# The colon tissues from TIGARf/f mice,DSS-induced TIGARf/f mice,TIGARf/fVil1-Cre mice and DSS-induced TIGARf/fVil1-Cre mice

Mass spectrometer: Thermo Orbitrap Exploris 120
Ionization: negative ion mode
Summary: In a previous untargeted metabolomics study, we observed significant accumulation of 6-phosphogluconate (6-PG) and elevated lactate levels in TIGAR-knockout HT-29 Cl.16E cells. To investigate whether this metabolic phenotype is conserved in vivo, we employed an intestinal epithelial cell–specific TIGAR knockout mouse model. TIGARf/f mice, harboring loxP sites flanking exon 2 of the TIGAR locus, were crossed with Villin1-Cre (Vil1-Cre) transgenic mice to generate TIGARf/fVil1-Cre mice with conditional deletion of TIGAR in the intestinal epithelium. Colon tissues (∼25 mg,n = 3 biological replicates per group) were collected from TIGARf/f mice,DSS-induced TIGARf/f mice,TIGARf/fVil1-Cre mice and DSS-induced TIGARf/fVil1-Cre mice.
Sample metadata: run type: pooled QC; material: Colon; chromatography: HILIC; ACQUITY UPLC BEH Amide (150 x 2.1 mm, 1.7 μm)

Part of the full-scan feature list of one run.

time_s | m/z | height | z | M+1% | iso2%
152 | 409.110 | 4.2e5 | - | - | -
152 | 276.936 | 3.5e5 | - | - | -
152 | 316.979 | 3.3e5 | - | - | -
152 | 480.984 | 1.8e5 | - | - | -
152 | 920.563 | 1.8e5 | - | - | -
152 | 234.926 | 1.7e5 | - | - | -
152 | 203.074 | 1.3e5 | - | - | -
152 | 140.986 | 1.2e5 | - | - | -
152 | 481.983 | 1.2e5 | - | - | -
152 | 79.018 | 1.1e5 | - | - | -
152 | 211.919 | 1.0e5 | - | - | -
152 | 469.029 | 1.0e5 | - | - | -
152 | 938.553 | 1.0e5 | 1 | 63 | -
153 | 93.021 | 1.1e6 | - | - | -
153 | 922.579 | 6.4e5 | 1 | 52 | -
153 | 135.042 | 3.1e5 | - | - | -
153 | 157.953 | 2.6e5 | - | - | -
153 | 836.544 | 1.5e5 | - | - | -
153 | 93.398 | 1.3e5 | - | - | -
153 | 246.088 | 1.3e5 | - | - | -
153 | 171.874 | 1.2e5 | - | - | -
153 | 823.561 | 5.9e5 | - | - | -
153 | 256.997 | 4.3e5 | - | - | -
153 | 84.991 | 4.2e5 | - | - | -
153 | 96.020 | 4.1e5 | - | - | -
153 | 278.933 | 2.1e5 | - | - | -
153 | 826.558 | 1.9e5 | - | - | -
153 | 466.289 | 1.6e5 | - | - | -
153 | 487.268 | 1.5e5 | - | - | -
153 | 441.301 | 1.1e5 | - | - | -
153 | 139.015 | 1.0e5 | - | - | -
153 | 1017.535 | 1.0e5 | - | - | -
154 | 196.980 | 2.8e5 | - | - | -
154 | 146.035 | 2.1e5 | - | - | -
154 | 119.024 | 1.5e5 | - | - | -
154 | 319.053 | 1.4e5 | - | - | -
154 | 136.027 | 1.2e5 | - | - | -
154 | 407.328 | 1.0e5 | - | - | -
155 | 405.264 | 3.9e5 | - | - | -
155 | 816.530 | 2.8e5 | - | - | -
155 | 465.286 | 6.0e5 | - | - | -
155 | 448.270 | 1.1e5 | - | - | -
156 | 200.975 | 1.1e5 | - | - | -
157 | 825.577 | 2.8e5 | - | - | -
157 | 169.878 | 2.4e5 | - | - | -
157 | 846.567 | 1.7e5 | - | - | -
157 | 169.041 | 1.0e5 | - | - | -
157 | 171.056 | 7.0e5 | 1 | 12 | -
157 | 150.023 | 2.9e5 | - | - | -
157 | 402.954 | 1.1e5 | - | - | -
157 | 95.025 | 1.0e5 | - | - | -
158 | 812.544 | 4.1e5 | - | - | -
158 | 86.025 | 3.9e5 | - | - | -
158 | 160.037 | 2.7e5 | - | - | -
158 | 224.958 | 2.3e5 | - | - | -
158 | 455.316 | 1.2e5 | - | - | -
158 | 845.563 | 3.0e5 | - | - | -
158 | 406.268 | 1.1e5 | - | - | -
159 | 748.527 | 1.8e5 | - | - | -
159 | 814.560 | 1.1e6 | - | - | -
159 | 813.547 | 2.2e5 | - | - | -
159 | 790.514 | 1.2e5 | - | - | -
159 | 250.976 | 1.1e5 | - | - | -
159 | 157.039 | 9.9e4 | - | - | -
160 | 746.513 | 2.2e5 | 1 | 47 | -
160 | 243.800 | 8.0e5 | - | - | -
160 | 258.733 | 7.6e5 | - | - | -
160 | 260.731 | 7.6e5 | - | - | -
160 | 239.805 | 5.3e5 | - | - | -
160 | 262.728 | 4.7e5 | - | - | -
160 | 245.798 | 4.0e5 | - | - | -
160 | 243.968 | 4.0e5 | - | - | -
160 | 819.549 | 4.0e5 | 1 | 54 | -
160 | 178.815 | 3.7e5 | - | - | -
160 | 817.534 | 3.2e5 | 1 | 63 | -
160 | 287.750 | 2.9e5 | - | - | -
160 | 256.735 | 2.6e5 | - | - | -
160 | 285.752 | 2.6e5 | - | - | -
160 | 213.826 | 2.5e5 | - | - | -
160 | 176.817 | 2.2e5 | - | - | -
160 | 220.776 | 2.0e5 | - | - | -
160 | 222.765 | 2.0e5 | - | - | -
160 | 264.726 | 1.9e5 | - | - | -
160 | 266.741 | 1.8e5 | - | - | -
160 | 180.813 | 1.7e5 | - | - | -
160 | 262.827 | 1.7e5 | - | - | -
160 | 268.739 | 1.7e5 | - | - | -
160 | 215.825 | 1.6e5 | - | - | -
160 | 224.763 | 1.5e5 | - | - | -
160 | 163.896 | 1.4e5 | - | - | -
160 | 190.087 | 1.3e5 | - | - | -
160 | 236.807 | 1.2e5 | - | - | -
161 | 212.786 | 7.9e5 | - | - | -
161 | 162.949 | 3.5e5 | - | - | -
161 | 799.561 | 3.5e5 | - | - | -
161 | 797.545 | 2.0e5 | 1 | 41 | -
161 | 164.946 | 2.0e5 | - | - | -
161 | 260.830 | 1.9e5 | - | - | -
161 | 211.827 | 1.7e5 | - | - | -
161 | 293.034 | 1.6e5 | - | - | -
161 | 166.945 | 1.6e5 | - | - | -
161 | 828.573 | 1.4e5 | - | - | -
161 | 142.930 | 1.3e5 | - | - | -
161 | 165.894 | 1.2e5 | - | - | -
161 | 899.583 | 1.2e5 | 1 | 68 | -
161 | 238.828 | 1.1e5 | - | - | -
161 | 143.071 | 1.1e5 | - | - | -
162 | 87.009 | 6.6e5 | - | - | -
162 | 815.563 | 5.4e5 | - | - | -
162 | 115.040 | 2.9e5 | - | - | -
162 | 183.960 | 1.8e5 | - | - | -
162 | 896.563 | 1.6e5 | - | - | -
162 | 118.016 | 1.6e5 | - | - | -
162 | 204.954 | 1.3e5 | - | - | -
162 | 845.609 | 1.1e5 | - | - | -
162 | 286.001 | 1.1e5 | - | - | -
162 | 217.048 | 3.4e5 | - | - | -
162 | 184.062 | 2.4e5 | - | - | -
162 | 91.055 | 1.3e5 | - | - | -
162 | 322.973 | 1.2e5 | - | - | -
162 | 156.103 | 1.1e5 | - | - | -
163 | 85.029 | 1.0e6 | - | - | -
163 | 263.044 | 1.8e5 | - | - | -
163 | 172.088 | 1.5e5 | - | - | -
163 | 800.565 | 1.2e5 | - | - | -
163 | 122.976 | 7.6e5 | - | - | -
163 | 898.580 | 2.4e5 | - | - | -
163 | 228.161 | 2.4e5 | - | - | -
163 | 198.976 | 1.8e5 | - | - | -
163 | 211.036 | 1.6e5 | - | - | -
164 | 818.588 | 5.3e5 | 1 | 34 | -
164 | 179.964 | 4.3e5 | - | - | -
164 | 872.564 | 1.5e5 | - | - | -
164 | 788.546 | 6.7e5 | - | - | -
164 | 240.925 | 4.1e5 | - | - | -
164 | 190.986 | 2.8e5 | - | - | -
164 | 141.067 | 2.1e5 | - | - | -
164 | 786.529 | 1.3e5 | - | - | -
164 | 776.544 | 1.1e5 | - | - | -
164 | 862.560 | 1.0e5 | - | - | -
165 | 790.560 | 8.2e5 | 1 | 47 | 13
165 | 793.534 | 2.4e5 | 1 | 63 | -
165 | 792.527 | 2.2e5 | - | - | -
165 | 722.513 | 1.9e5 | - | - | -
165 | 112.015 | 1.7e5 | - | - | -
165 | 791.518 | 1.7e5 | - | - | -
165 | 109.016 | 1.5e5 | - | - | -
165 | 146.046 | 1.3e5 | - | - | -
165 | 400.955 | 1.2e5 | - | - | -
165 | 155.920 | 1.1e5 | - | - | -
165 | 268.130 | 1.1e5 | - | - | -
165 | 803.562 | 1.0e5 | 1 | 76 | -
165 | 121.035 | 9.9e4 | - | - | -
165 | 445.114 | 1.7e5 | - | - | -
165 | 239.060 | 1.2e5 | - | - | -
165 | 123.056 | 1.1e5 | - | - | -
165 | 771.528 | 1.1e5 | - | - | -
166 | 241.973 | 3.1e5 | - | - | -
166 | 202.062 | 2.2e5 | - | - | -
166 | 870.550 | 1.1e5 | - | - | -
167 | 244.073 | 1.0e6 | 1 | 12 | -
167 | 789.548 | 3.0e5 | - | - | -
167 | 158.947 | 1.5e5 | - | - | -
167 | 192.981 | 1.2e5 | - | - | -
167 | 766.509 | 1.1e5 | - | - | -
167 | 802.559 | 1.5e5 | - | - | -
167 | 773.543 | 1.5e5 | - | - | -
167 | 381.943 | 1.5e5 | - | - | -
167 | 214.963 | 1.4e5 | - | - | -
167 | 202.884 | 1.4e5 | - | - | -
167 | 765.504 | 1.2e5 | - | - | -
167 | 826.561 | 1.1e5 | - | - | -
168 | 191.921 | 1.0e5 | - | - | -
168 | 723.516 | 9.8e4 | - | - | -
168 | 208.936 | 8.1e5 | 1 | 15 | 51
168 | 201.943 | 7.6e5 | - | - | -
168 | 184.010 | 6.5e5 | 1 | 13 | -
168 | 189.924 | 1.7e5 | - | - | -
168 | 200.945 | 1.6e5 | - | - | -
168 | 219.962 | 1.4e5 | - | - | -
168 | 182.895 | 1.1e5 | - | - | -
169 | 71.014 | 1.1e6 | - | - | -
169 | 219.956 | 5.7e5 | - | - | -
169 | 205.062 | 1.6e5 | - | - | -
169 | 175.036 | 1.1e5 | - | - | -
169 | 478.365 | 1.1e5 | - | - | -
170 | 762.530 | 2.5e5 | 1 | 50 | 40
170 | 114.028 | 1.0e5 | - | - | -
170 | 239.129 | 9.8e4 | - | - | -
171 | 135.042 | 2.7e5 | - | - | -
171 | 145.027 | 2.4e5 | - | - | -
171 | 156.991 | 2.1e5 | - | - | -
171 | 243.916 | 1.4e5 | - | - | -
171 | 217.017 | 1.2e5 | - | - | -
171 | 197.977 | 1.0e5 | - | - | -
171 | 93.021 | 1.0e6 | - | - | -
171 | 131.035 | 6.9e5 | - | - | -
171 | 213.017 | 4.5e5 | - | - | -
171 | 177.040 | 4.1e5 | - | - | -
171 | 149.046 | 3.8e5 | - | - | -
171 | 226.952 | 3.6e5 | - | - | -
171 | 170.046 | 3.5e5 | - | - | -
171 | 96.020 | 3.4e5 | - | - | -
171 | 101.024 | 2.6e5 | - | - | -
171 | 398.958 | 2.0e5 | - | - | -
171 | 98.025 | 1.5e5 | - | - | -
171 | 118.016 | 1.5e5 | - | - | -
171 | 133.027 | 1.4e5 | - | - | -
171 | 268.098 | 1.4e5 | - | - | -
171 | 226.929 | 1.2e5 | - | - | -
171 | 270.988 | 1.1e5 | - | - | -
171 | 394.961 | 1.1e5 | - | - | -
172 | 266.915 | 3.7e5 | - | - | -
172 | 483.091 | 1.8e5 | - | - | -
172 | 242.920 | 1.6e5 | - | - | -
172 | 204.881 | 1.2e5 | - | - | -
172 | 409.273 | 2.1e5 | - | - | -
172 | 221.933 | 1.3e5 | - | - | -
173 | 117.019 | 2.1e5 | - | - | -
173 | 215.014 | 1.7e5 | - | - | -
173 | 173.971 | 1.4e5 | - | - | -
173 | 452.332 | 1.4e5 | - | - | -
173 | 593.353 | 1.2e5 | - | - | -
174 | 237.974 | 1.2e5 | - | - | -
174 | 790.514 | 1.2e5 | - | - | -
174 | 219.007 | 2.5e5 | - | - | -
174 | 83.014 | 9.8e4 | - | - | -
175 | 451.328 | 4.0e5 | - | - | -
175 | 393.962 | 3.0e5 | - | - | -
175 | 175.952 | 2.0e5 | - | - | -
175 | 199.902 | 1.5e5 | - | - | -
175 | 222.918 | 1.3e5 | - | - | -
175 | 171.874 | 1.1e5 | - | - | -
175 | 180.948 | 1.1e5 | - | - | -
175 | 219.900 | 1.1e5 | - | - | -
175 | 86.033 | 1.0e5 | - | - | -
175 | 374.992 | 5.1e5 | - | - | -
175 | 220.920 | 4.1e5 | - | - | -
175 | 220.996 | 4.1e5 | - | - | -
175 | 238.969 | 3.5e5 | - | - | -
175 | 359.014 | 2.2e5 | - | - | -
175 | 220.935 | 1.2e5 | - | - | -
175 | 175.962 | 1.2e5 | - | - | -
175 | 247.899 | 1.1e5 | - | - | -
175 | 319.953 | 1.0e5 | - | - | -
176 | 569.333 | 3.3e5 | 1 | 34 | -
176 | 890.591 | 3.2e5 | 1 | 41 | -
176 | 192.881 | 2.5e5 | - | - | -
176 | 824.581 | 2.3e5 | - | - | -
176 | 218.999 | 1.5e5 | - | - | -
176 | 160.037 | 1.4e5 | - | - | -
176 | 161.022 | 1.4e5 | - | - | -
176 | 109.016 | 1.4e5 | - | - | -
176 | 93.021 | 1.1e6 | - | - | -
176 | 473.288 | 5.8e5 | 1 | 33 | -
176 | 96.020 | 4.1e5 | - | - | -
176 | 476.261 | 1.5e5 | - | - | -
176 | 174.955 | 1.4e5 | - | - | -
176 | 118.016 | 1.4e5 | - | - | -
176 | 487.271 | 1.3e5 | - | - | -
176 | 133.027 | 1.3e5 | - | - | -
177 | 218.922 | 7.6e5 | - | - | -
177 | 231.978 | 3.7e5 | - | - | -
177 | 427.262 | 2.8e5 | - | - | -
177 | 888.576 | 2.6e5 | 1 | 63 | -
177 | 238.948 | 2.4e5 | - | - | -
177 | 892.607 | 2.4e5 | 1 | 51 | -
177 | 196.875 | 1.8e5 | - | - | -
177 | 174.932 | 1.5e5 | - | - | -
177 | 119.024 | 1.4e5 | - | - | -
177 | 136.026 | 1.1e5 | - | - | -
177 | 72.009 | 1.0e5 | - | - | -
178 | 869.564 | 2.2e5 | 1 | 54 | -
178 | 849.575 | 1.5e5 | - | - | -
178 | 852.610 | 1.1e5 | - | - | -
178 | 850.591 | 1.0e5 | - | - | -
178 | 866.590 | 1.0e6 | 1 | 45 | -
178 | 368.241 | 2.7e5 | - | - | -
178 | 948.594 | 1.5e5 | - | - | -
178 | 851.593 | 1.4e5 | - | - | -
179 | 868.605 | 6.6e5 | 1 | 45 | -
179 | 174.992 | 5.6e5 | - | - | -
179 | 91.055 | 3.8e5 | - | - | -
179 | 946.579 | 2.4e5 | - | - | -
179 | 402.179 | 2.2e5 | - | - | -
179 | 840.531 | 1.8e5 | - | - | -
179 | 148.040 | 1.7e5 | - | - | -
179 | 842.539 | 1.6e5 | - | - | -
179 | 476.279 | 1.6e5 | - | - | -
179 | 172.935 | 1.6e5 | - | - | -
179 | 871.578 | 1.5e5 | - | - | -
179 | 371.216 | 1.1e5 | - | - | -
179 | 160.041 | 5.6e5 | - | - | -
179 | 163.040 | 3.6e5 | - | - | -
179 | 867.549 | 3.1e5 | 1 | 61 | -
179 | 847.561 | 2.2e5 | 1 | 73 | -
179 | 826.597 | 1.2e5 | - | - | -
179 | 248.018 | 1.1e5 | - | - | -
180 | 194.878 | 3.2e5 | - | - | -
180 | 572.312 | 2.8e5 | 1 | 39 | -
180 | 565.322 | 2.3e5 | - | - | -
180 | 862.560 | 2.1e5 | - | - | -
180 | 533.253 | 1.2e5 | - | - | -
180 | 203.087 | 7.1e5 | - | - | -
180 | 144.032 | 3.1e5 | - | - | -
180 | 239.946 | 1.8e5 | - | - | -
180 | 149.987 | 1.3e5 | - | - | -
180 | 497.335 | 1.0e5 | - | - | -
180 | 221.897 | 1.0e5 | - | - | -
181 | 843.549 | 8.4e5 | 1 | 52 | -
181 | 838.560 | 7.4e5 | 1 | 60 | -
181 | 823.561 | 6.1e5 | 1 | 44 | -
181 | 816.531 | 4.7e5 | - | - | -
181 | 922.579 | 4.6e5 | 1 | 59 | -
181 | 841.534 | 1.9e5 | - | - | -
181 | 93.398 | 1.5e5 | - | - | -
181 | 925.552 | 1.4e5 | - | - | -
181 | 821.546 | 1.3e5 | - | - | -
181 | 814.515 | 1.1e5 | - | - | -
181 | 611.275 | 1.1e5 | - | - | -
181 | 898.533 | 1.0e5 | - | - | -
181 | 195.087 | 1.0e5 | - | - | -
181 | 177.862 | 3.2e5 | - | - | -
181 | 145.027 | 2.9e5 | - | - | -
181 | 135.042 | 2.9e5 | - | - | -
181 | 766.539 | 1.3e5 | - | - | -
181 | 827.560 | 1.3e5 | - | - | -
181 | 176.997 | 1.3e5 | - | - | -
181 | 146.025 | 1.1e5 | - | - | -
181 | 159.939 | 1.0e5 | - | - | -
181 | 531.254 | 1.0e5 | - | - | -
182 | 216.925 | 8.7e5 | - | - | -
182 | 211.929 | 6.0e5 | - | - | -
182 | 203.023 | 4.9e5 | - | - | -
182 | 203.082 | 3.6e5 | - | - | -
182 | 393.291 | 1.6e5 | - | - | -
182 | 870.617 | 1.5e5 | - | - | -
182 | 142.087 | 1.4e5 | - | - | -
182 | 836.545 | 1.3e5 | - | - | -
182 | 318.974 | 1.1e5 | - | - | -
182 | 483.091 | 1.0e5 | - | - | -
183 | 202.987 | 2.8e5 | - | - | -
183 | 826.557 | 1.5e5 | - | - | -
183 | 158.061 | 1.5e5 | - | - | -
183 | 216.989 | 1.3e5 | - | - | -
183 | 264.099 | 9.9e4 | - | - | -
183 | 845.563 | 4.3e5 | 1 | 50 | 27
183 | 924.593 | 2.3e5 | - | - | -
183 | 194.914 | 1.2e5 | - | - | -
184 | 201.907 | 4.6e5 | - | - | -
184 | 812.544 | 3.9e5 | 1 | 46 | -
184 | 818.538 | 3.1e5 | - | - | -
184 | 825.576 | 2.8e5 | - | - | -
184 | 220.873 | 2.3e5 | - | - | -
184 | 815.519 | 1.0e5 | - | - | -
184 | 203.905 | 2.4e5 | - | - | -
184 | 184.928 | 1.4e5 | - | - | -
184 | 828.572 | 1.3e5 | - | - | -
184 | 142.930 | 1.0e5 | - | - | -
185 | 817.534 | 2.5e5 | - | - | -
185 | 187.885 | 1.2e5 | - | - | -
185 | 93.021 | 9.6e5 | - | - | -
185 | 772.529 | 1.8e5 | - | - | -
185 | 112.040 | 1.5e5 | - | - | -
185 | 287.045 | 1.5e5 | - | - | -
186 | 814.560 | 1.0e6 | 1 | 50 | -
186 | 211.059 | 1.9e5 | - | - | -
186 | 896.563 | 1.6e5 | 1 | 50 | -
186 | 214.904 | 1.6e5 | - | - | -
186 | 118.016 | 1.5e5 | - | - | -
186 | 790.514 | 1.5e5 | - | - | -
186 | 202.018 | 1.4e5 | - | - | -
186 | 186.008 | 1.1e5 | - | - | -
187 | 819.550 | 5.7e5 | 1 | 54 | -
187 | 199.910 | 4.8e5 | - | - | -
187 | 792.530 | 3.5e5 | 1 | 80 | 60
187 | 799.561 | 3.3e5 | 1 | 43 | -
187 | 898.578 | 3.0e5 | 1 | 64 | -
187 | 309.069 | 2.2e5 | - | - | -
187 | 180.016 | 2.1e5 | - | - | -
187 | 179.860 | 1.9e5 | - | - | -
187 | 310.967 | 1.9e5 | - | - | -
187 | 268.911 | 1.4e5 | - | - | -
187 | 243.883 | 1.4e5 | - | - | -
187 | 415.114 | 1.4e5 | - | - | -
187 | 167.939 | 1.2e5 | - | - | -
187 | 874.533 | 9.9e4 | - | - | -
187 | 748.528 | 3.4e5 | 1 | 44 | -
187 | 145.027 | 2.5e5 | - | - | -
187 | 214.033 | 2.2e5 | - | - | -
187 | 133.027 | 1.4e5 | - | - | -
187 | 119.024 | 1.3e5 | - | - | -
187 | 161.022 | 1.3e5 | - | - | -
187 | 143.071 | 1.2e5 | - | - | -
187 | 159.042 | 1.1e5 | - | - | -
187 | 216.082 | 1.1e5 | - | - | -
188 | 746.513 | 3.9e5 | 1 | 42 | -
188 | 802.559 | 1.4e5 | - | - | -
188 | 164.839 | 1.1e5 | - | - | -
188 | 135.045 | 1.0e5 | - | - | -
